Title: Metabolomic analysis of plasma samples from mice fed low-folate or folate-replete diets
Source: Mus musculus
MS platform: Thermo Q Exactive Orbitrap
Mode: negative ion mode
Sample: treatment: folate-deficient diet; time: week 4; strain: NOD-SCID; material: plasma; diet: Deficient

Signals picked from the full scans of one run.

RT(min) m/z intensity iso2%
14.35 114.936 5.7e4 -
14.43 115.077 1.8e5 -
14.43 219.187 1.8e4 -
14.50 357.885 2.6e4 -
14.60 187.121 2.1e4 -
14.64 280.237 2.1e4 -
14.68 125.900 4.6e4 -
14.68 152.972 3.1e4 -
14.76 125.900 6.3e4 -
14.80 436.859 3.2e4 -
14.82 94.993 9.3e4 -
14.84 236.106 6.0e4 -
14.86 234.933 4.2e4 -
14.86 238.889 1.9e4 -
14.88 95.980 1.9e5 -
15.00 139.007 1.0e5 -
15.00 156.955 7.8e4 -
15.00 125.900 5.3e4 -
15.02 117.929 4.9e4 -
15.07 296.877 1.8e4 -
15.11 219.940 2.8e4 -
15.11 168.949 2.6e4 -
15.15 350.871 1.8e4 -
15.15 305.995 1.8e4 -
15.21 206.047 7.9e4 -
15.29 112.938 8.6e4 -
15.29 114.936 6.8e4 -
15.29 380.864 4.3e4 -
15.33 79.957 2.1e4 -
15.37 281.249 1.9e5 -
15.37 280.237 1.9e4 -
15.39 220.937 7.3e4 -
15.39 238.901 1.8e4 -
15.43 398.874 4.0e4 -
15.45 280.904 8.8e4 -
15.45 458.840 2.6e4 -
15.45 94.984 2.5e4 -
15.45 172.966 1.9e4 -
15.45 460.848 1.9e4 -
15.47 420.856 3.5e4 -
15.47 148.962 1.8e4 -
15.51 254.907 2.8e4 -
15.53 118.041 2.2e4 -
15.59 338.896 2.9e4 -
15.61 321.896 1.8e4 -
15.70 254.884 1.8e4 -
15.72 94.993 1.2e5 -
15.72 125.900 6.8e4 -
15.72 407.903 5.4e4 -
15.74 298.830 2.7e4 -
15.76 282.856 1.2e5 -
15.76 396.866 4.2e4 -
15.76 78.959 4.0e4 -
15.76 474.843 2.6e4 -
15.76 471.962 2.3e4 -
15.78 484.881 5.3e4 -
15.78 400.826 3.3e4 -
15.78 414.877 2.5e4 -
15.78 388.893 2.5e4 -
15.78 322.849 2.3e4 -
15.78 440.873 1.9e4 -
15.80 158.926 8.7e4 -
15.80 370.870 7.4e4 -
15.80 254.982 4.0e4 -
15.80 378.844 3.3e4 -
15.80 276.848 2.8e4 -
15.82 335.903 5.0e4 -
15.82 337.899 4.2e4 -
15.82 118.942 4.1e4 -
15.82 358.839 1.8e4 -
15.84 318.859 1.4e5 -
15.84 340.841 4.0e4 -
15.84 362.823 2.8e4 -
15.84 466.870 2.0e4 -
15.88 408.900 3.4e4 -
15.96 79.957 1.9e4 -
15.98 467.142 3.7e4 -
15.98 210.932 3.3e4 -
15.98 78.959 2.4e4 -
16.04 208.935 7.4e4 -
16.06 315.886 2.1e4 -
16.08 139.007 2.2e5 -
16.08 94.993 1.2e5 -
16.08 172.966 1.9e4 -
16.10 234.922 1.0e5 -
16.10 294.889 3.9e4 -
16.10 274.881 2.6e4 -
16.10 172.952 2.3e4 -
16.10 343.064 1.8e4 -
16.14 196.904 3.7e4 -
16.14 398.825 3.2e4 -
16.16 127.052 2.1e4 -
16.20 286.913 4.4e4 -
16.22 147.030 4.2e4 -
16.22 411.091 3.5e4 -
16.22 172.966 2.0e4 -
16.22 215.057 1.8e4 -
16.24 279.907 2.6e4 -
16.24 498.832 1.9e4 -
16.26 156.952 3.6e4 -
